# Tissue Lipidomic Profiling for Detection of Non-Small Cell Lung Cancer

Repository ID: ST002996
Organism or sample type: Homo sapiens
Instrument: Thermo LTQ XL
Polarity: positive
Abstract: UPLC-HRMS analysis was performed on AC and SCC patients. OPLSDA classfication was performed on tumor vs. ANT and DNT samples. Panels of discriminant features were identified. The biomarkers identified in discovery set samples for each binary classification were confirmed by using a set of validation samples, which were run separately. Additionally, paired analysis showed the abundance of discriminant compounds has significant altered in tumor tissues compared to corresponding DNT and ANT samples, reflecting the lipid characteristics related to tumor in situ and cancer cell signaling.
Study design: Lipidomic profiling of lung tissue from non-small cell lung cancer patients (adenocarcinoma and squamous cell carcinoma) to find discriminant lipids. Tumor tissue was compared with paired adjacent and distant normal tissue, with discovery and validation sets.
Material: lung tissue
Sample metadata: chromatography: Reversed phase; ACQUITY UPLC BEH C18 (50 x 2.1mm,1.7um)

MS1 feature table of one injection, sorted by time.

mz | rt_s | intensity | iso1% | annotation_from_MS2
150.056 | 33 | 9.9e6 | - |
144.100 | 33 | 7.0e6 | - |
150.975 | 33 | 6.9e6 | - |
166.121 | 33 | 6.0e6 | - |
196.981 | 33 | 5.3e6 | - |
162.048 | 33 | 5.2e6 | - |
132.100 | 34 | 7.4e7 | 6 |
123.054 | 34 | 3.3e7 | 7 |
116.069 | 34 | 3.2e7 | - |
137.069 | 34 | 1.5e7 | - |
246.240 | 34 | 1.5e7 | - |
126.021 | 34 | 1.4e7 | - |
118.085 | 35 | 7.3e7 | - |
425.131 | 35 | 2.5e7 | 25 |
148.059 | 35 | 1.1e7 | - |
130.048 | 35 | 8.0e6 | - |
409.157 | 35 | 7.7e6 | - |
388.981 | 35 | 6.6e6 | - |
392.977 | 35 | 5.5e6 | - |
554.265 | 35 | 5.3e6 | - |
404.202 | 35 | 5.1e6 | - |
120.080 | 37 | 1.8e7 | - |
119.084 | 37 | 7.3e6 | - |
356.251 | 37 | 7.1e6 | - |
428.329 | 37 | 6.9e6 | - |
158.038 | 37 | 6.2e6 | - |
281.135 | 37 | 5.6e6 | - |
453.162 | 39 | 1.8e8 | 29 |
437.188 | 39 | 3.7e7 | 39 |
340.278 | 39 | 2.0e7 | - |
390.979 | 39 | 1.4e7 | - |
387.175 | 39 | 1.3e7 | 32 |
384.304 | 39 | 1.2e7 | - |
400.277 | 39 | 1.1e7 | - |
130.085 | 39 | 6.9e6 | - |
182.079 | 39 | 5.5e6 | - |
867.359 | 39 | 5.2e6 | - |
274.270 | 40 | 3.7e8 | 19 |
415.206 | 40 | 1.2e8 | 30 |
318.296 | 40 | 9.5e7 | 20 |
230.245 | 40 | 2.1e7 | - |
368.275 | 40 | 5.9e6 | - | CAR 14:2, C21H37NO4 [M+H]+
135.079 | 40 | 5.4e6 | - |
432.233 | 41 | 3.3e7 | 24 |
175.117 | 41 | 2.7e7 | - |
362.322 | 41 | 2.4e7 | 22 |
304.296 | 41 | 2.0e7 | 24 |
344.275 | 41 | 6.0e6 | - |
370.291 | 42 | 2.1e7 | 36 |
254.245 | 42 | 1.0e7 | - |
345.199 | 42 | 1.0e7 | - |
147.111 | 42 | 9.3e6 | - |
263.218 | 42 | 5.9e6 | - |
307.244 | 42 | 5.7e6 | - |
329.226 | 42 | 5.5e6 | - |
346.327 | 44 | 2.0e7 | 24 |
272.255 | 44 | 1.5e7 | - |
361.269 | 44 | 6.8e6 | - |
301.174 | 44 | 6.4e6 | - |
281.264 | 44 | 5.2e6 | - |
302.302 | 46 | 9.7e7 | 22 |
372.307 | 46 | 3.4e7 | 27 |
184.071 | 46 | 2.7e7 | - |
112.086 | 46 | 1.6e7 | - |
188.173 | 46 | 1.0e7 | - |
278.245 | 46 | 8.0e6 | - |
156.075 | 46 | 7.6e6 | - |
460.264 | 46 | 7.4e6 | 49 |
361.353 | 46 | 5.2e6 | - |
296.255 | 47 | 3.2e7 | 21 |
334.210 | 47 | 2.5e7 | 23 |
336.226 | 47 | 1.8e7 | - |
318.237 | 47 | 1.7e7 | - |
396.306 | 47 | 6.5e6 | - |
280.260 | 48 | 2.4e7 | - |
320.252 | 48 | 1.5e7 | - |
787.451 | 48 | 1.0e7 | - |
810.547 | 48 | 1.0e7 | 55 |
337.270 | 48 | 5.9e6 | - |
699.400 | 49 | 1.7e7 | 27 |
766.522 | 49 | 1.6e7 | 51 |
743.425 | 49 | 1.3e7 | 40 |
284.291 | 49 | 1.3e7 | - |
416.332 | 49 | 1.0e7 | - |
468.303 | 49 | 8.4e6 | - |
526.286 | 49 | 8.2e6 | - |
831.477 | 49 | 8.0e6 | - |
448.337 | 49 | 7.8e6 | - |
875.501 | 49 | 5.5e6 | - |
678.470 | 51 | 2.5e7 | 39 |
722.496 | 51 | 2.1e7 | 46 |
655.374 | 51 | 1.8e7 | 37 |
494.318 | 51 | 1.8e7 | 37 |
329.205 | 51 | 9.7e6 | - |
442.348 | 51 | 9.4e6 | 35 |
854.573 | 51 | 6.0e6 | 64 |
368.421 | 51 | 5.5e6 | - |
590.419 | 52 | 2.9e7 | 46 |
502.287 | 52 | 2.9e7 | 28 |
634.445 | 52 | 2.8e7 | 39 |
